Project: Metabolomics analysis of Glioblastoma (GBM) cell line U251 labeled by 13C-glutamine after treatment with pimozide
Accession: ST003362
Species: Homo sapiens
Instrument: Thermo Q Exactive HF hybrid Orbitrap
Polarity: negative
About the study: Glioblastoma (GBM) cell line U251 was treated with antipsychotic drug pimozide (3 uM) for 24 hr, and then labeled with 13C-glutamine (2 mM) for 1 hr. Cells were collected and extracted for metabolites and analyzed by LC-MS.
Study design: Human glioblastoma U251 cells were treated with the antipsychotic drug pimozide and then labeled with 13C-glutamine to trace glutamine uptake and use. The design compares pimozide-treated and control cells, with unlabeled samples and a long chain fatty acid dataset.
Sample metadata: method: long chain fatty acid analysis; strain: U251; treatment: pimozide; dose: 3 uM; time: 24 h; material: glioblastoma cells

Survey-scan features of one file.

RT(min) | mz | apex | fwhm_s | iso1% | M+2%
5.04 | 792.560 | 6.2e4 | 1 | - | -
5.04 | 194.916 | 6.1e4 | 2 | - | -
5.04 | 794.495 | 5.8e4 | 1 | - | -
5.04 | 741.470 | 5.6e4 | 1 | - | -
5.05 | 248.080 | 1.4e5 | 2 | 30 | -
5.05 | 677.540 | 6.8e4 | 1 | 47 | -
5.05 | 265.148 | 1.7e5 | 1 | 16 | -
5.05 | 738.348 | 1.4e5 | 1 | 35 | -
5.05 | 213.056 | 1.2e5 | 1 | - | -
5.05 | 305.083 | 1.0e5 | 1 | - | -
5.05 | 314.978 | 9.9e4 | 1 | - | -
5.05 | 293.179 | 8.3e4 | 2 | - | -
5.05 | 651.522 | 5.7e4 | 1 | 46 | -
5.05 | 201.905 | 2.6e5 | 3 | - | -
5.05 | 202.904 | 2.5e5 | 2 | - | -
5.05 | 204.945 | 2.5e5 | 4 | - | -
5.05 | 198.906 | 2.4e5 | 3 | - | -
5.05 | 222.956 | 1.7e5 | 2 | - | -
5.05 | 206.907 | 1.5e5 | 3 | - | -
5.05 | 203.905 | 1.5e5 | 2 | - | -
5.05 | 200.904 | 1.4e5 | 3 | - | -
5.05 | 316.980 | 1.4e5 | 2 | - | -
5.05 | 241.218 | 1.1e5 | 2 | - | -
5.05 | 238.969 | 9.5e4 | 2 | - | -
5.05 | 396.921 | 9.3e4 | 1 | - | -
5.05 | 394.923 | 8.6e4 | 1 | - | -
5.05 | 365.919 | 8.1e4 | 1 | - | -
5.05 | 410.937 | 7.9e4 | 1 | - | -
5.05 | 351.904 | 7.6e4 | 2 | - | -
5.05 | 231.968 | 7.5e4 | 4 | - | -
5.05 | 227.093 | 7.5e4 | 4 | - | -
5.05 | 211.919 | 7.4e4 | 4 | - | -
5.05 | 229.051 | 7.0e4 | 1 | - | -
5.05 | 210.931 | 6.7e4 | 2 | - | -
5.05 | 408.940 | 6.6e4 | 1 | - | -
5.05 | 398.918 | 6.3e4 | 1 | - | -
5.05 | 225.934 | 6.0e4 | 2 | - | -
5.05 | 363.919 | 6.0e4 | 2 | - | -
5.05 | 349.904 | 5.9e4 | 3 | - | -
5.05 | 284.268 | 5.8e4 | 6 | - | -
5.05 | 199.171 | 5.6e4 | 4 | - | -
5.05 | 267.233 | 5.6e4 | 4 | - | -
5.05 | 382.906 | 5.6e4 | 1 | - | -
5.05 | 213.150 | 3.7e5 | 11 | 12 | -
5.05 | 217.003 | 3.3e5 | 4 | 6 | 8
5.05 | 202.987 | 2.4e5 | 5 | - | -
5.05 | 227.202 | 2.4e5 | 6 | - | -
5.05 | 187.942 | 1.4e5 | 3 | - | -
5.05 | 302.964 | 1.3e5 | 2 | - | -
5.05 | 230.979 | 8.6e4 | 2 | - | -
5.05 | 221.119 | 7.1e4 | 4 | - | -
5.05 | 216.965 | 6.1e4 | 3 | - | -
5.05 | 231.979 | 5.9e4 | 3 | - | -
5.05 | 200.961 | 5.6e4 | 2 | - | -
5.05 | 217.962 | 5.5e4 | 5 | - | -
5.06 | 279.233 | 8.7e4 | 4 | 20 | -
5.06 | 292.990 | 7.3e4 | 6 | - | -
5.07 | 247.983 | 1.2e5 | 7 | - | -
5.08 | 188.972 | 8.4e4 | 4 | - | -
5.10 | 197.903 | 6.9e4 | 5 | - | -
5.10 | 708.869 | 6.8e4 | 2 | 72 | -
5.10 | 514.284 | 1.5e5 | 4 | 32 | -
5.10 | 267.009 | 6.9e4 | 6 | - | -
5.10 | 337.213 | 6.2e4 | 2 | - | -
5.10 | 201.114 | 6.1e4 | 6 | - | -
5.10 | 201.078 | 5.5e4 | 5 | - | -
5.11 | 223.001 | 6.7e4 | 7 | - | -
5.11 | 192.993 | 9.4e4 | 2 | - | -
5.11 | 241.108 | 6.9e4 | 5 | - | -
5.11 | 193.952 | 6.4e4 | 6 | - | -
5.11 | 359.172 | 6.0e4 | 5 | - | -
5.11 | 199.098 | 6.9e4 | 6 | - | -
5.11 | 235.003 | 6.7e4 | 6 | - | -
5.11 | 529.209 | 6.5e4 | 1 | - | -
5.11 | 273.134 | 5.8e4 | 4 | - | -
5.11 | 199.134 | 3.0e5 | 12 | - | -
5.11 | 508.204 | 2.5e5 | 3 | 42 | -
5.11 | 271.192 | 1.5e5 | 5 | - | -
5.11 | 223.134 | 1.1e5 | 7 | - | -
5.11 | 251.202 | 9.2e4 | 4 | - | -
5.11 | 285.000 | 8.7e4 | 2 | - | -
5.11 | 289.011 | 8.5e4 | 3 | - | -
5.11 | 215.165 | 7.2e4 | 2 | - | -
5.11 | 493.213 | 3.8e5 | 4 | - | -
5.11 | 215.129 | 9.4e4 | 5 | - | -
5.11 | 213.113 | 8.2e4 | 5 | - | -
5.12 | 212.654 | 1.0e5 | 1 | - | -
5.12 | 528.208 | 2.2e5 | 3 | - | -
5.12 | 250.981 | 1.5e5 | 8 | - | -
5.12 | 522.218 | 1.0e5 | 8 | - | -
5.12 | 264.992 | 1.0e5 | 5 | - | -
5.12 | 477.219 | 1.6e5 | 2 | - | -
5.12 | 189.957 | 1.6e5 | 7 | - | -
5.12 | 186.114 | 1.4e5 | 6 | - | -
5.12 | 301.166 | 1.1e5 | 5 | - | -
5.13 | 474.202 | 2.9e5 | 3 | - | -
5.13 | 412.167 | 2.1e5 | 3 | - | -
5.13 | 282.252 | 1.6e5 | 6 | - | -
5.13 | 636.187 | 1.5e5 | 4 | - | -
5.13 | 518.182 | 6.7e4 | 2 | - | -
5.13 | 241.145 | 7.2e4 | 6 | - | -
5.14 | 283.264 | 3.0e5 | 77 | - | -
5.14 | 634.181 | 1.2e5 | 2 | - | -
5.14 | 475.208 | 2.4e5 | 8 | - | -
5.14 | 201.958 | 2.0e5 | 10 | - | -
5.14 | 262.975 | 7.1e4 | 2 | - | -
5.14 | 207.008 | 7.0e4 | 3 | - | -
5.14 | 534.224 | 6.9e4 | 2 | - | -
5.15 | 212.656 | 1.3e5 | 1 | - | -
5.15 | 490.194 | 2.3e5 | 4 | - | -
5.15 | 308.997 | 2.0e5 | 1 | - | -
5.15 | 249.942 | 3.7e5 | 33 | - | -
5.15 | 498.194 | 2.2e5 | 2 | - | -
5.15 | 207.968 | 2.0e5 | 8 | - | -
5.15 | 251.128 | 7.0e4 | 3 | - | -
5.16 | 536.237 | 1.9e5 | 1 | - | -
5.16 | 497.202 | 1.7e5 | 4 | - | -
5.16 | 534.224 | 1.2e5 | 2 | - | -
5.16 | 281.176 | 7.9e4 | 3 | - | -
5.16 | 319.004 | 6.8e4 | 2 | - | -
5.17 | 549.239 | 3.4e5 | 7 | - | -
5.17 | 317.007 | 7.0e4 | 1 | - | -
5.17 | 180.974 | 5.9e4 | 8 | - | -
5.17 | 301.011 | 7.1e4 | 1 | - | -
5.17 | 204.944 | 6.9e4 | 1 | - | -
5.17 | 201.077 | 5.6e4 | 4 | - | -
5.17 | 219.952 | 5.5e4 | 3 | - | -
5.18 | 244.986 | 6.2e4 | 1 | - | -
5.18 | 254.069 | 7.2e4 | 1 | - | -
5.18 | 196.026 | 6.9e4 | 1 | - | -
5.18 | 223.943 | 1.3e5 | 7 | - | -
5.18 | 237.959 | 7.1e4 | 1 | - | -
5.19 | 636.189 | 6.0e4 | 2 | - | -
5.19 | 207.008 | 5.7e4 | 1 | - | -
5.19 | 560.145 | 1.6e5 | 9 | - | -
5.19 | 515.230 | 1.5e5 | 7 | - | -
5.19 | 223.134 | 5.7e4 | 2 | - | -
5.19 | 227.129 | 1.3e5 | 4 | - | -
5.20 | 457.456 | 1.4e5 | 1 | - | -
5.20 | 333.019 | 7.2e4 | 4 | - | -
5.20 | 257.005 | 6.0e4 | 1 | - | -
5.21 | 187.942 | 7.7e4 | 4 | - | -
5.21 | 223.001 | 5.9e4 | 3 | - | -
5.21 | 204.944 | 6.4e4 | 5 | - | -
5.21 | 303.007 | 6.1e4 | 1 | - | -
5.21 | 212.659 | 1.5e5 | 1 | - | -
5.22 | 281.143 | 6.3e4 | 2 | - | -
5.22 | 464.233 | 1.4e5 | 9 | - | -
5.22 | 351.009 | 9.8e4 | 3 | - | -
5.22 | 180.974 | 6.1e4 | 4 | - | -
5.22 | 212.655 | 1.5e5 | 3 | - | -
5.23 | 534.225 | 7.5e4 | 1 | - | -
5.23 | 286.996 | 6.2e4 | 2 | - | -
5.23 | 235.002 | 5.7e4 | 1 | - | -
5.24 | 477.218 | 1.4e5 | 4 | - | -
5.24 | 251.095 | 7.0e4 | 3 | - | -
5.24 | 299.014 | 7.0e4 | 1 | - | -
5.24 | 218.989 | 5.9e4 | 1 | - | -
5.24 | 317.007 | 6.7e4 | 2 | - | -
5.24 | 211.098 | 1.8e5 | 3 | - | -
5.25 | 196.026 | 5.8e4 | 6 | - | -
5.25 | 185.119 | 2.5e5 | 12 | - | -
5.25 | 239.129 | 6.2e4 | 4 | - | -
5.25 | 202.987 | 6.0e4 | 2 | - | -
5.25 | 285.000 | 5.7e4 | 1 | - | -
5.26 | 402.008 | 1.3e5 | 8 | - | -
5.26 | 219.952 | 6.4e4 | 2 | - | -
5.26 | 281.176 | 1.4e5 | 6 | - | -
5.27 | 319.004 | 1.1e5 | 5 | - | -
5.27 | 544.231 | 7.1e4 | 1 | - | -
5.27 | 289.011 | 6.8e4 | 5 | - | -
5.27 | 463.013 | 1.2e5 | 1 | - | -
5.27 | 304.268 | 7.4e4 | 2 | - | -
5.27 | 251.129 | 6.5e4 | 4 | - | -
5.27 | 257.005 | 5.6e4 | 1 | - | -
5.28 | 416.022 | 1.5e5 | 4 | - | -
5.28 | 515.230 | 9.9e4 | 1 | - | -
5.28 | 285.000 | 6.4e4 | 7 | - | -
5.28 | 301.011 | 6.2e4 | 1 | - | -
5.28 | 339.010 | 5.7e4 | 1 | - | -
5.28 | 271.001 | 6.1e4 | 2 | - | -
5.28 | 187.134 | 6.2e4 | 10 | - | -
5.29 | 518.183 | 1.1e5 | 4 | - | -
5.29 | 241.108 | 5.8e4 | 3 | - | -
5.29 | 431.227 | 2.8e5 | 5 | - | -
5.29 | 522.217 | 6.0e4 | 2 | - | -
5.30 | 534.224 | 7.2e4 | 1 | - | -
5.30 | 204.944 | 6.6e4 | 4 | - | -
5.30 | 264.992 | 5.7e4 | 2 | - | -
5.31 | 212.657 | 1.6e5 | 1 | - | -
5.31 | 373.009 | 5.7e4 | 1 | - | -
5.31 | 239.903 | 5.5e4 | 1 | - | -
5.31 | 515.229 | 1.4e5 | 2 | - | -
5.31 | 257.103 | 5.8e4 | 2 | - | -
5.32 | 239.129 | 1.2e5 | 1 | - | -
5.32 | 351.009 | 1.1e5 | 5 | - | -
5.32 | 271.020 | 6.4e4 | 1 | - | -
5.32 | 321.019 | 5.7e4 | 3 | - | -
5.33 | 349.013 | 6.4e4 | 1 | - | -
5.33 | 255.124 | 3.4e5 | 9 | - | -
